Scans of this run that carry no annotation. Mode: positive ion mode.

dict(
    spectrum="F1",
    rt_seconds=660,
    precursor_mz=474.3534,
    data={172.1117: 7, 226.9536: 8, 305.1342: 23, 361.1915: 15, 362.2219: 7, 369.2620: 10, 387.2798: 9, 409.3297: 100, 410.3383: 19, 417.2575: 7, 471.1022: 8, 471.3000: 26, 472.3175: 11, 474.3553: 76}
)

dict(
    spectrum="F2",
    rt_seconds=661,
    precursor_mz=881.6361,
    data={171.0002: 2, 226.9490: 2, 301.1357: 2, 413.2637: 24, 414.2650: 5, 451.3752: 19, 452.3784: 9, 493.4001: 2, 494.5639: 4, 495.3007: 100, 496.3019: 30, 497.3077: 4, 498.3303: 3, 522.5893: 2}
)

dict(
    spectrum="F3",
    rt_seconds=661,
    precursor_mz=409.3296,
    data={109.1009: 8, 131.0005: 3, 132.0047: 3, 149.0123: 3, 206.8958: 4, 259.1716: 4, 301.1403: 3, 341.2416: 3, 351.2445: 2, 369.2654: 7, 406.8261: 8, 407.1802: 4, 407.3134: 3, 409.3304: 100}
)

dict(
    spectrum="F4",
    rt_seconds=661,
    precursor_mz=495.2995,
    data={158.9661: 10, 184.8988: 5, 226.9491: 8, 242.9151: 4, 288.9254: 5, 300.6906: 5, 300.8838: 7, 395.1626: 6, 400.8526: 4, 446.8513: 6, 474.8512: 6, 492.5446: 6, 493.5549: 5, 495.2990: 100}
)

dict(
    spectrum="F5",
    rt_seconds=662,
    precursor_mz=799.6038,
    data={171.0098: 3, 184.0715: 5, 189.0175: 8, 301.1448: 20, 302.1455: 3, 409.3268: 11, 410.3352: 10, 411.3287: 4, 413.2669: 100, 414.2696: 22, 431.2954: 3, 495.4505: 3, 733.5179: 3, 734.5541: 4}
)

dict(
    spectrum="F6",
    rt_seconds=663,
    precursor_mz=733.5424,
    data={184.0748: 8, 391.2826: 9, 392.2820: 12, 393.2886: 3, 399.2101: 2, 577.5274: 3, 622.7381: 2, 729.5694: 4, 730.4899: 2, 730.5678: 3, 730.9885: 2, 731.5049: 3, 731.5867: 4, 733.5439: 100}
)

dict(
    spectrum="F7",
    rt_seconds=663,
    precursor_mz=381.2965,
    data={197.0843: 6, 352.3044: 11, 381.2974: 100}
)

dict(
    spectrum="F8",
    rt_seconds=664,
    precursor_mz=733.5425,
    data={124.9989: 5, 167.9838: 5, 184.0736: 16, 365.1397: 5, 392.2821: 13, 399.2184: 4, 415.2367: 3, 522.5822: 6, 577.5048: 4, 729.5682: 5, 730.5498: 7, 731.4564: 7, 731.8972: 5, 733.5403: 100}
)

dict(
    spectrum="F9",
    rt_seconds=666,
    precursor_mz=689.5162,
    data={184.0704: 5, 216.9228: 3, 302.9024: 2, 306.2816: 4, 349.1908: 3, 420.9073: 3, 525.4937: 2, 537.4872: 3, 551.5107: 3, 620.5341: 2, 686.4188: 4, 686.9762: 4, 687.4417: 4, 689.5169: 100}
)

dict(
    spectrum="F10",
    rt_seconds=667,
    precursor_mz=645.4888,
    data={208.1273: 5, 240.9192: 4, 330.8954: 4, 400.2653: 7, 471.1114: 4, 578.3162: 5, 642.4937: 4, 642.5683: 3, 642.6213: 4, 642.8994: 8, 643.4236: 6, 645.4901: 100}
)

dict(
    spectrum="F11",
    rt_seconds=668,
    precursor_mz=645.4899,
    data={308.8977: 2, 312.8773: 3, 330.8920: 4, 341.2938: 2, 399.2472: 2, 404.8097: 2, 507.4390: 3, 512.8596: 1, 602.8237: 2, 642.4321: 3, 642.4842: 4, 642.9111: 2, 643.4097: 1, 645.4905: 100}
)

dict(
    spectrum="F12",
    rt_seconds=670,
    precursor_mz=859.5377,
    data={226.9498: 6, 283.0138: 9, 466.5424: 17, 469.2749: 6, 486.3505: 9, 522.5883: 9, 631.3405: 55, 632.3510: 6, 697.4918: 10, 721.5087: 10, 723.5111: 8, 856.2012: 13, 857.2113: 20, 859.5383: 100}
)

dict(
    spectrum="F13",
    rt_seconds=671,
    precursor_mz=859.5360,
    data={283.0260: 6, 347.0958: 5, 466.5357: 8, 522.5846: 4, 523.6028: 4, 604.3080: 4, 631.3301: 27, 632.3306: 9, 723.5068: 5, 855.2065: 5, 856.2073: 10, 856.5368: 4, 857.2065: 12, 859.5392: 100}
)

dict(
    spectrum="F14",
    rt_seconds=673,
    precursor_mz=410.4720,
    data={214.2526: 12, 343.1281: 6, 410.4721: 100}
)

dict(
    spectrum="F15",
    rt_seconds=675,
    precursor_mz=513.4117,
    data={116.0524: 5, 172.1203: 5, 381.2905: 6, 450.8297: 6, 471.2813: 4, 510.3443: 4, 510.5725: 4, 510.8429: 9, 511.3317: 4, 511.5644: 4, 513.4133: 100}
)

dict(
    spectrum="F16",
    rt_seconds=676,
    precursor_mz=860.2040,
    data={162.0800: 8, 184.0798: 7, 283.0218: 9, 575.3731: 8, 659.2119: 8, 763.2296: 8, 814.7535: 9, 856.2017: 52, 857.2048: 100, 858.2025: 97, 858.4909: 6, 858.5870: 8}
)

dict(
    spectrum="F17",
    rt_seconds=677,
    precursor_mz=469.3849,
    data={116.0540: 4, 117.0595: 7, 129.9974: 3, 158.9646: 3, 172.1132: 12, 242.2933: 4, 286.0345: 4, 424.8048: 3, 466.3134: 3, 466.5349: 49, 466.8105: 3, 467.3224: 3, 467.5367: 37, 469.3868: 100}
)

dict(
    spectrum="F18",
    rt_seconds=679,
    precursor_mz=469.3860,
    data={116.0564: 8, 172.1179: 13, 243.2859: 5, 394.8409: 4, 466.3106: 3, 466.5354: 38, 466.8219: 4, 467.5370: 25, 469.3883: 100}
)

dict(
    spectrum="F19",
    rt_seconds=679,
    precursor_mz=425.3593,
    data={220.9321: 7, 222.9105: 9, 240.9189: 11, 288.9173: 5, 308.9080: 20, 310.9032: 5, 357.1482: 7, 360.8595: 7, 379.8606: 5, 425.3601: 100}
)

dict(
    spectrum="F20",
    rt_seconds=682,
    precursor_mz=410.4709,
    data={226.9460: 4, 371.1693: 8, 410.4686: 100}
)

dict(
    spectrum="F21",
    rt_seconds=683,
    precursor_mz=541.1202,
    data={256.2613: 4, 300.8905: 3, 311.2578: 4, 361.0251: 5, 362.8630: 4, 537.6118: 5, 539.2773: 4, 541.1211: 100}
)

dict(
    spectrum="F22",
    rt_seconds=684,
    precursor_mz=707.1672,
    data={167.9815: 8, 184.0718: 24, 299.0579: 10, 362.8563: 9, 386.2365: 10, 565.5439: 8, 594.8332: 12, 638.7766: 8, 641.4848: 18, 703.4719: 8, 704.4977: 9, 704.5756: 9, 705.4961: 9, 707.1691: 100}
)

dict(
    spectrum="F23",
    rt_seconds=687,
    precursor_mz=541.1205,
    data={149.0574: 1, 158.9649: 1, 162.9427: 1, 264.2682: 1, 284.2979: 1, 286.1161: 1, 299.0628: 1, 301.0686: 2, 357.1145: 1, 395.1700: 1, 523.9064: 1, 538.4073: 1, 538.5524: 1, 541.1225: 100}
)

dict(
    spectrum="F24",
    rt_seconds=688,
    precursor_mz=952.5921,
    data={165.1714: 7, 532.5090: 7, 845.7099: 8, 863.6864: 7, 884.6058: 100, 884.7813: 9, 885.6120: 61, 886.6160: 9, 887.6024: 11, 900.2245: 7, 906.5931: 22, 949.7211: 6, 950.6727: 5, 952.5959: 47}
)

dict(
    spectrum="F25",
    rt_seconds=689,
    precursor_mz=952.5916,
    data={267.0562: 5, 295.1806: 5, 399.2112: 5, 494.5707: 5, 545.5789: 5, 693.5623: 5, 698.5172: 5, 884.6050: 100, 885.6069: 59, 886.6113: 12, 889.6163: 6, 906.5792: 17, 907.5752: 8, 952.5914: 22}
)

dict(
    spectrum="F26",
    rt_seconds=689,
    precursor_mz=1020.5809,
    data={293.1035: 7, 345.2293: 7, 362.1858: 7, 410.3418: 6, 685.1299: 7, 829.9235: 7, 884.6055: 100, 885.5201: 7, 885.6041: 53, 886.6078: 29, 887.6451: 9, 943.1512: 8, 968.1721: 7, 975.5721: 8}
)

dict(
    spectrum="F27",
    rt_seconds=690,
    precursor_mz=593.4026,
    data={115.0871: 73, 116.0750: 44, 177.0563: 24, 208.2218: 25, 213.0765: 26, 321.9184: 22, 324.2550: 29, 369.3091: 31, 421.2479: 28, 479.2892: 22, 526.8145: 23, 591.3805: 55, 591.4896: 31, 593.3984: 100}
)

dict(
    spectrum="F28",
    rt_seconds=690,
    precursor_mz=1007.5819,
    data={280.1848: 7, 443.2946: 7, 494.5650: 9, 664.7010: 8, 884.5880: 9, 938.6063: 6, 939.5941: 100, 940.5980: 55, 941.6060: 27, 942.6088: 5, 1003.6969: 6, 1007.5806: 34}
)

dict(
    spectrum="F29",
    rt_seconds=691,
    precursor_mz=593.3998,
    data={115.0867: 100, 116.0671: 27, 133.0939: 50, 298.1119: 38, 311.2996: 32, 313.2698: 30, 323.2724: 52, 324.2565: 40, 341.2791: 56, 511.2771: 65, 528.7870: 52, 591.3824: 80, 591.4916: 46, 593.3961: 41}
)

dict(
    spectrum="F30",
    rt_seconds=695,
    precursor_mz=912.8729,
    data={226.9490: 10, 260.1798: 9, 415.1688: 12, 494.5675: 100, 494.6827: 10, 495.5656: 24, 496.5724: 9, 522.5880: 31, 523.5978: 15, 737.5299: 9, 779.5551: 26, 780.5607: 9, 813.5356: 9, 909.6207: 11}
)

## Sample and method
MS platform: maXis
Time: month 3 (visit 3)
Method: C18 reversed-phase UPLC, maXis Q-TOF, positive ESI
Clinical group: chronic periodontitis
Data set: Periodontitis
